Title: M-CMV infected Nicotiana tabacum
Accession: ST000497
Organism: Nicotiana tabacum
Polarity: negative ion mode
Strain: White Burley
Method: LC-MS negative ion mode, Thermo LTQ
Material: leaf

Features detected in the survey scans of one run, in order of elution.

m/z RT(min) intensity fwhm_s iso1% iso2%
356.8 5.60 3.8e3 2 - -
949.5 5.60 2.9e3 3 - -
707.6 5.60 2.6e3 9 - -
469.4 5.60 2.4e3 2 - -
423.5 5.61 5.8e3 4 - -
354.8 5.61 5.4e3 6 - -
507.6 5.61 5.3e3 6 - -
883.6 5.61 4.8e3 2 - -
563.5 5.61 2.1e3 8 - -
957.7 5.61 2.0e3 4 - -
657.1 5.61 1.8e3 3 - -
757.3 5.62 4.4e3 5 - -
953.5 5.62 4.3e3 8 - -
392.2 5.62 4.1e3 5 - -
397.4 5.62 3.7e3 3 - -
864.4 5.62 2.6e3 2 - -
681.5 5.62 2.2e3 6 - -
579.2 5.62 2.1e3 2 - -
706.8 5.62 1.4e3 2 - -
607.7 5.62 1.3e3 3 - -
482.6 5.62 1.1e3 3 - -
856.9 5.62 1.1e3 3 - -
684.7 5.62 4.4e3 4 - -
756.8 5.62 3.4e3 3 - -
688.5 5.62 3.2e3 4 - -
563.7 5.62 3.1e3 5 - -
731.1 5.62 3.0e3 5 - -
537.5 5.62 2.9e3 7 - -
613.3 5.62 2.7e3 2 - -
394.4 5.62 2.7e3 5 - -
703.5 5.62 2.5e3 3 - -
797.1 5.62 2.4e3 5 - -
462.8 5.62 2.4e3 5 - -
825.7 5.62 2.3e3 3 - -
950.5 5.62 2.0e3 2 - -
588.4 5.62 2.0e3 2 - -
729.9 5.62 1.7e3 2 - -
94.2 5.62 1.6e3 3 - -
769.6 5.62 1.4e3 3 - -
235.3 5.62 1.1e3 7 - -
683.6 5.63 5.6e3 5 - -
535.2 5.63 5.4e3 2 - -
858.0 5.63 4.9e3 3 - -
955.6 5.63 3.5e3 5 - -
797.5 5.63 3.4e3 4 - -
890.5 5.63 3.3e3 14 - -
696.0 5.63 2.6e3 7 - -
215.3 5.63 1.9e3 6 - -
191.2 5.63 1.9e3 3 - -
655.9 5.63 1.8e3 4 - -
686.5 5.63 1.5e3 3 - -
228.4 5.63 1.2e3 5 - -
740.5 5.64 5.7e3 4 - -
709.1 5.64 5.7e3 2 - -
859.1 5.64 5.4e3 5 - -
407.6 5.64 4.0e3 5 - -
666.9 5.64 3.6e3 5 - -
739.2 5.64 3.5e3 6 - -
294.3 5.64 2.6e3 5 - -
839.7 5.64 1.8e3 6 - -
946.2 5.64 1.3e3 6 - -
491.6 5.64 1.1e3 3 - -
401.4 5.64 5.3e3 4 - -
830.5 5.64 5.0e3 7 - -
941.6 5.64 5.0e3 14 - -
393.9 5.64 4.1e3 7 - -
465.6 5.64 4.1e3 5 - -
697.4 5.64 3.5e3 8 - -
619.8 5.64 3.4e3 5 - -
400.0 5.64 3.0e3 4 - -
787.8 5.64 2.8e3 6 - -
757.7 5.64 2.8e3 3 - -
970.4 5.64 2.7e3 2 - -
479.6 5.64 2.5e3 17 - -
691.2 5.64 2.5e3 6 - -
538.5 5.64 2.3e3 5 - -
904.8 5.64 1.7e3 6 - -
341.5 5.65 6.0e3 2 25 -
829.5 5.65 5.4e3 3 - -
860.5 5.65 5.2e3 8 - -
372.8 5.65 4.9e3 3 - -
323.4 5.65 4.1e3 6 - -
379.3 5.65 3.7e3 4 - -
592.8 5.65 3.6e3 13 - -
621.8 5.65 3.4e3 8 - -
693.5 5.65 3.4e3 3 - -
368.6 5.65 3.3e3 4 - -
408.6 5.65 3.1e3 5 - -
724.1 5.65 3.0e3 3 - -
591.7 5.65 2.5e3 7 - -
685.6 5.65 2.4e3 8 - -
545.6 5.65 2.4e3 5 - -
615.5 5.65 2.1e3 8 - -
451.5 5.65 1.9e3 3 - -
824.5 5.65 1.7e3 3 - -
111.1 5.65 1.7e3 7 - -
817.7 5.65 1.5e3 8 - -
764.7 5.65 1.5e3 5 - -
734.6 5.65 1.5e3 2 - -
564.6 5.65 1.1e3 3 - -
